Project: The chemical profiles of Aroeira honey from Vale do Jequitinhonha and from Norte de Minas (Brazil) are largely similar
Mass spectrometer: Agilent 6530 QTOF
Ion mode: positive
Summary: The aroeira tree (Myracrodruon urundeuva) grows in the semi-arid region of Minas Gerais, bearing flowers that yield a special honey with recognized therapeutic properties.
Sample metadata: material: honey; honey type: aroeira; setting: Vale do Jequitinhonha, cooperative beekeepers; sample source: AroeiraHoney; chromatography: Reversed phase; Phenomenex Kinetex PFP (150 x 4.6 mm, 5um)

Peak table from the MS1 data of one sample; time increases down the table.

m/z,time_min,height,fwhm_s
197.037,2.80,1.2e3,8
264.577,2.80,1.2e3,6
117.055,2.80,1.1e3,8
249.031,2.81,3.0e3,7
198.112,2.81,2.7e3,12
161.027,2.81,2.3e3,12
280.094,2.81,1.7e3,5
337.160,2.81,1.5e3,12
156.958,2.81,1.2e3,14
475.076,2.81,1.2e3,3
495.078,2.81,1.0e3,4
423.073,2.81,9.9e2,3
295.061,2.82,3.6e3,5
377.103,2.82,2.3e3,9
465.068,2.82,2.3e3,8
325.021,2.82,2.1e3,10
441.178,2.82,1.6e3,11
211.018,2.82,1.5e3,13
293.071,2.82,1.3e3,6
152.023,2.82,1.3e3,10
435.126,2.82,1.2e3,6
157.049,2.82,1.1e3,5
215.108,2.82,1.1e3,8
114.948,2.83,3.7e3,24
307.061,2.83,3.3e3,8
287.072,2.83,3.3e3,7
415.102,2.83,2.7e3,7
397.092,2.83,2.7e3,5
309.052,2.83,2.4e3,5
265.024,2.83,2.4e3,4
274.129,2.83,1.9e3,10
200.546,2.83,1.5e3,8
427.075,2.83,1.5e3,7
265.047,2.83,1.4e3,5
627.121,2.83,1.4e3,8
140.023,2.83,1.3e3,6
131.017,2.83,1.2e3,9
591.146,2.83,1.2e3,4
114.057,2.83,1.1e3,12
206.547,2.83,1.0e3,6
125.070,2.84,3.3e3,8
128.986,2.84,3.2e3,7
110.048,2.84,2.7e3,7
295.065,2.84,2.4e3,5
296.125,2.84,2.4e3,12
325.072,2.84,1.9e3,7
390.141,2.84,1.3e3,6
479.043,2.84,1.1e3,6
370.088,2.84,1.0e3,5
158.017,2.84,9.9e2,3
300.978,2.85,1.9e3,6
168.958,2.85,1.4e3,19
215.550,2.85,1.2e3,6
390.137,2.85,1.1e3,8
112.956,2.85,1.0e3,6
396.187,2.85,9.9e2,7
274.092,2.85,1.9e3,17
114.998,2.85,1.8e3,16
319.149,2.85,1.6e3,13
411.090,2.85,1.6e3,8
129.010,2.85,1.5e3,10
479.049,2.85,1.3e3,17
273.067,2.85,1.3e3,9
291.068,2.85,1.0e3,8
361.089,2.86,3.5e3,7
190.107,2.86,3.4e3,10
422.165,2.86,2.4e3,13
241.031,2.86,1.9e3,3
411.094,2.86,1.8e3,8
283.038,2.86,1.6e3,3
525.139,2.86,1.5e3,17
137.014,2.86,1.4e3,6
215.017,2.86,1.2e3,4
133.049,2.87,3.0e3,9
272.964,2.87,2.4e3,23
140.986,2.87,2.2e3,34
442.115,2.87,1.5e3,9
112.992,2.87,1.4e3,18
212.924,2.87,1.0e3,5
481.109,2.87,1.0e3,4
271.970,2.87,9.8e2,4
280.062,2.88,3.8e3,5
199.035,2.88,2.9e3,6
541.173,2.88,2.3e3,22
451.030,2.88,2.2e3,18
358.139,2.88,1.9e3,4
332.967,2.88,1.8e3,7
393.295,2.88,1.4e3,4
136.992,2.88,1.0e3,11
599.108,2.88,1.0e3,14
124.039,2.89,3.9e3,8
510.151,2.89,1.8e3,19
259.114,2.89,1.5e3,5
265.051,2.89,1.4e3,3
103.039,2.89,1.1e3,11
190.030,2.89,1.0e3,6
122.097,2.90,3.2e3,3
212.054,2.90,1.9e3,6
161.059,2.90,1.5e3,4
595.084,2.90,1.2e3,10
218.103,2.90,1.1e3,8
143.082,2.90,1.0e3,13
236.150,2.90,2.9e3,8
277.002,2.90,2.0e3,11
159.023,2.90,1.7e3,20
144.021,2.90,1.4e3,6
522.205,2.90,1.1e3,4
302.082,2.90,1.1e3,7
207.030,2.90,1.0e3,4
595.094,2.90,1.0e3,4
129.101,2.90,1.0e3,7
333.078,2.91,2.2e3,11
120.056,2.91,1.6e3,7
149.060,2.91,1.4e3,7
417.048,2.91,1.2e3,16
453.028,2.91,1.1e3,17
303.119,2.91,1.1e3,4
439.056,2.91,1.0e3,8
244.118,2.92,2.0e3,6
329.086,2.92,1.8e3,4
109.047,2.92,1.7e3,5
313.101,2.92,1.6e3,5
271.076,2.92,1.5e3,4
231.020,2.92,1.3e3,7
112.953,2.92,1.1e3,4
301.013,2.92,1.0e3,15
156.020,2.92,9.8e2,7
409.132,2.93,2.4e3,15
279.039,2.93,2.1e3,13
241.031,2.93,1.6e3,3
128.951,2.93,1.5e3,8
118.919,2.93,1.4e3,5
176.968,2.93,1.2e3,19
215.015,2.93,1.1e3,10
151.039,2.93,1.0e3,4
172.097,2.94,2.5e3,7
126.055,2.94,2.4e3,9
199.017,2.94,1.3e3,11
169.008,2.95,4.0e3,27
252.956,2.95,1.7e3,35
332.967,2.95,1.6e3,14
346.082,2.95,1.4e3,11
280.996,2.95,1.2e3,22
399.080,2.95,1.2e3,16
368.115,2.95,1.0e3,6
280.099,2.95,1.0e3,4
166.084,2.96,1.7e3,4
180.975,2.96,1.6e3,18
180.065,2.96,1.5e3,6
331.060,2.96,1.4e3,14
295.013,2.96,1.4e3,4
234.145,2.96,1.2e3,11
239.017,2.96,1.1e3,9
142.991,2.96,1.1e3,13
358.149,2.96,1.1e3,10
111.978,2.96,1.0e3,6
351.067,2.96,1.0e3,16
497.056,2.96,2.3e3,24
261.114,2.96,2.1e3,2
110.070,2.96,1.7e3,30
361.110,2.96,1.4e3,3
236.054,2.96,1.0e3,7
196.953,2.96,9.9e2,5
381.140,2.97,3.6e3,24
319.099,2.97,3.5e3,22
287.075,2.97,2.4e3,22
291.044,2.97,1.7e3,5
112.956,2.97,1.5e3,6
137.016,2.97,1.4e3,7
149.057,2.97,1.2e3,5
167.030,2.98,1.8e3,15
241.026,2.98,1.5e3,17
479.045,2.98,1.3e3,15
129.008,2.98,1.1e3,11
293.064,2.98,1.0e3,6
126.091,2.99,4.2e3,12
247.078,2.99,1.9e3,7
337.107,2.99,1.4e3,9
152.021,2.99,1.0e3,5
265.023,3.00,3.9e3,32
391.284,3.00,2.5e3,13
497.059,3.00,2.4e3,19
252.958,3.00,1.4e3,4
331.102,3.00,1.2e3,8
288.107,3.00,1.2e3,8
622.255,3.00,1.1e3,3
436.059,3.00,1.0e3,10
233.032,3.01,2.2e3,5
126.970,3.01,2.1e3,26
217.121,3.01,1.5e3,11
212.927,3.01,1.3e3,5
383.083,3.01,1.3e3,7
427.076,3.01,1.2e3,7
460.202,3.01,1.1e3,5
150.077,3.01,1.8e3,7
159.024,3.01,1.3e3,14
261.036,3.01,1.1e3,3
271.040,3.01,1.0e3,8
207.028,3.02,1.3e3,8
283.006,3.02,9.9e2,5
